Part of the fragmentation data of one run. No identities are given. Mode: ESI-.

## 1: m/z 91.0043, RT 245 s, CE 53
52.2233, 92
54.7862, 84
59.1638, 95
59.4252, 100
61.7805, 95
63.2655, 91

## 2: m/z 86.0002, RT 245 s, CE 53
51.8590, 19
56.7806, 21
57.9483, 21
59.3119, 23
86.0001, 100

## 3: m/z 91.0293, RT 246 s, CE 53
59.1879, 21
59.4344, 19
76.1596, 23
91.0296, 100

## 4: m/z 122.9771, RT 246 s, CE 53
79.9578, 100
91.9734, 8
94.9819, 14
122.9771, 25

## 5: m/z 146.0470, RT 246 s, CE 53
74.0250, 100
84.0459, 58
88.9903, 46
91.9765, 51
107.1366, 50

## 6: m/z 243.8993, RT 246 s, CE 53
51.2089, 13
61.9882, 100
66.7631, 16
99.9274, 23
150.2417, 18
151.8021, 18
238.8811, 17

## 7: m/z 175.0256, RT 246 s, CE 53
60.3803, 83
95.6912, 100
99.7633, 92

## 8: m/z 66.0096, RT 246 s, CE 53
54.0805, 4
54.0837, 5
66.0097, 100

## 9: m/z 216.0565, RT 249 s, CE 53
54.9473, 12
91.9735, 30
114.0259, 100
216.0568, 84

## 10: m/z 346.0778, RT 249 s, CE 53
51.7232, 43
51.7537, 36
61.2784, 38
61.9884, 100
65.6251, 58
70.2444, 38
97.8556, 45
186.6496, 45
308.5690, 49

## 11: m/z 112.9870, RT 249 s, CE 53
51.0746, 21
53.9227, 22
54.0356, 21
68.9958, 100
91.9719, 28

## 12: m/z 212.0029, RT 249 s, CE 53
79.9577, 53
104.0527, 11
110.9928, 12
129.9018, 12
131.0390, 55
132.0468, 100
212.0033, 38

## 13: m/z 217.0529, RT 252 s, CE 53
71.0140, 4
85.0219, 3
93.0355, 79
101.0065, 7
113.0545, 3
115.0222, 100
128.1064, 3
137.0256, 20
145.0326, 4
173.0269, 5
217.0530, 49

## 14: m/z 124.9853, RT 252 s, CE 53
50.8523, 6
61.4324, 6
61.9884, 100
65.6135, 6

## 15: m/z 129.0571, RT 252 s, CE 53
60.3536, 29
60.7277, 30
69.2472, 31
69.5416, 32
84.7630, 35
85.0299, 100
90.1789, 39
97.2404, 36
103.5789, 36

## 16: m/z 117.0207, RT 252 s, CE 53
61.0452, 27
73.0297, 52
84.0605, 30
89.8937, 26
91.9728, 37
99.9268, 100

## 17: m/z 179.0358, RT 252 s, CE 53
57.9755, 8
134.0387, 16
135.0464, 100
179.0355, 32

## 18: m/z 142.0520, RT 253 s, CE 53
57.4256, 29
61.6881, 32
100.0413, 100
128.1930, 31

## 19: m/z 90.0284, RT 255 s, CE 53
50.4341, 5
50.5849, 4
52.5332, 5
55.8619, 5
90.0285, 100

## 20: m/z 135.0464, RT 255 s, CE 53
99.9270, 64
135.0466, 100

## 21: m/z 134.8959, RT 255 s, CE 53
99.9267, 57
134.8957, 100

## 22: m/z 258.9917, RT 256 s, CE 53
56.0870, 13
67.9299, 13
75.9136, 13
91.9731, 16
134.0385, 36
135.0468, 100
167.8430, 14
179.0360, 35

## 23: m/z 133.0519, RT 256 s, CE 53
76.9446, 48
110.8815, 55
133.0520, 100

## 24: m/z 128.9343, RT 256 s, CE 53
55.0393, 46
68.8868, 50
69.9926, 47
85.0301, 100

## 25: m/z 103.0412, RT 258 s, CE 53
53.1835, 16
56.2550, 17
57.0344, 74
58.4352, 20
59.0136, 53
82.2172, 19
98.1962, 20
103.0414, 100

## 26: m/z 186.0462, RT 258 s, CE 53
94.0776, 15
99.0034, 17
112.1473, 15
114.0258, 100
186.0463, 92

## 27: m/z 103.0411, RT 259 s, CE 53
59.0137, 30
63.9569, 33
72.9932, 84
75.0089, 65
91.9750, 100

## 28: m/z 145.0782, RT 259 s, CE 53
76.8482, 23
89.4000, 21
109.1310, 23
120.8572, 21
122.2762, 23
145.0783, 100

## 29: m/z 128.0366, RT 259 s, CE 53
54.9968, 24
80.9082, 30
91.9739, 54
128.0367, 100

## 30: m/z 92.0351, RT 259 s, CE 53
55.9414, 37
58.6405, 39
62.9737, 45
92.0354, 100

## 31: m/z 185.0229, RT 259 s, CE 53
69.9620, 75
85.0100, 86
109.1490, 82
110.0948, 84
124.9521, 83
182.8251, 100

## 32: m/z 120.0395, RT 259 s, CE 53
61.9883, 70
68.7675, 56
120.0399, 100

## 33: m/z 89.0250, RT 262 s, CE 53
71.0140, 3
87.0093, 2
89.0251, 100

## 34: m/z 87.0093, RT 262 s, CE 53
87.0094, 100

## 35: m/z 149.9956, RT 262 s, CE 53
56.1105, 77
58.3852, 100
63.2059, 69
86.5395, 82
87.9823, 82
91.9762, 93
115.2003, 83
116.5921, 85
124.5101, 86

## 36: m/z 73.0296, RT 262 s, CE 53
50.1627, 36
59.8011, 39
61.1750, 41
61.7829, 38
73.0295, 100

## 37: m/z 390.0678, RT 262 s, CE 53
50.1291, 45
50.5937, 43
54.7397, 44
57.1697, 47
61.9883, 61
64.0609, 43
64.7989, 45
91.9769, 100
102.8183, 61
158.2271, 53

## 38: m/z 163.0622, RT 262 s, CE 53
54.8447, 76
54.8473, 96
62.0925, 85
70.7897, 84
77.3218, 79
81.4124, 100
89.2517, 91
94.4276, 88
124.0615, 96

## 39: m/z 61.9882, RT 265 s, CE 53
61.9883, 100

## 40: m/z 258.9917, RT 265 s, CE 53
57.0719, 2
89.0404, 5
91.0563, 2
96.9611, 5
107.0516, 5
115.9056, 2
117.0362, 3
133.0316, 3
134.0387, 28
135.0466, 100
179.0361, 37
194.1018, 2
258.9912, 11

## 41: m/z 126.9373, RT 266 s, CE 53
70.1584, 80
80.3749, 82
87.7969, 100
107.7397, 84
116.0044, 86

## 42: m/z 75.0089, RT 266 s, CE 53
55.9287, 36
71.1047, 38
75.0089, 100

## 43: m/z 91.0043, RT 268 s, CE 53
64.2284, 97
71.1371, 96
76.2604, 100

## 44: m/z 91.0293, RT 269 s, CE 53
58.2479, 41
69.3215, 42
91.0295, 100

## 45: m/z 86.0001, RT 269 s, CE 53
57.7091, 23
62.8814, 21
86.0002, 100

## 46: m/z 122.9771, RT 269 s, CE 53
62.0496, 7
75.9410, 6
79.9577, 100
91.9743, 7
94.9816, 16
122.9770, 30

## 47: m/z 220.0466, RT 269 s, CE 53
74.0250, 99
114.0209, 100
150.1669, 71
150.8256, 74
164.0026, 82

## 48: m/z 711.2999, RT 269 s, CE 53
63.0472, 18
79.9577, 100
80.9656, 28
85.0926, 18
91.9760, 41
202.2056, 18
411.1712, 23
498.2898, 69

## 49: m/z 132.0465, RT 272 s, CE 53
71.5935, 33
79.6759, 30
91.9756, 100
105.1767, 34
105.3694, 39

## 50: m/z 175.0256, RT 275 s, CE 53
87.0093, 100
91.9749, 22
122.8977, 23
159.0195, 23

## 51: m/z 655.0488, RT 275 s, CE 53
79.9578, 100
110.0395, 61
156.8620, 68
212.0036, 86
320.8163, 73
534.3519, 67
651.7382, 81

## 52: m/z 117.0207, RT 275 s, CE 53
60.9075, 37
71.0500, 43
73.0298, 50
99.9269, 100

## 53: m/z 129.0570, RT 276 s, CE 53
55.9883, 67
68.0144, 97
71.0562, 97
84.9433, 100

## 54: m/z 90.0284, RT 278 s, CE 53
55.5082, 5
60.0364, 4
67.4698, 4
72.9587, 4
90.0285, 100

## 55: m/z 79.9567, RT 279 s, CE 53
65.4231, 4
68.4604, 4
79.9577, 100

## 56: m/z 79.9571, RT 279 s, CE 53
62.5402, 4
65.0083, 4
65.5787, 4
72.7947, 4
79.9577, 100

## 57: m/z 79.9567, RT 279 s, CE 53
51.0347, 5
53.5750, 4
56.9701, 4
64.4900, 4
65.9078, 4
71.4867, 4
79.9577, 100

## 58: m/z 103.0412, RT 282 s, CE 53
52.0687, 25
57.0344, 88
59.0138, 70
96.8858, 31
103.0414, 100

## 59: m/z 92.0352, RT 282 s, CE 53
54.1962, 27
55.8353, 26
57.3238, 24
71.4391, 28
88.8684, 26
92.0352, 100

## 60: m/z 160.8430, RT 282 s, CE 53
50.7525, 58
81.8093, 80
119.4856, 92
119.7531, 80
142.6803, 77
147.5052, 83
160.8426, 100

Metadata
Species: Rattus norvegicus
Instrument: Thermo Q Exactive Orbitrap
Study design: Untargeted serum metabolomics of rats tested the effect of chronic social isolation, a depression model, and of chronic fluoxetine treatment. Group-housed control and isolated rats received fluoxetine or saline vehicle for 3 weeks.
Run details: health: control (group housed); time: 3 weeks treatment; dose: 15 mg/kg/day; treatment: fluoxetine; material: serum
Title: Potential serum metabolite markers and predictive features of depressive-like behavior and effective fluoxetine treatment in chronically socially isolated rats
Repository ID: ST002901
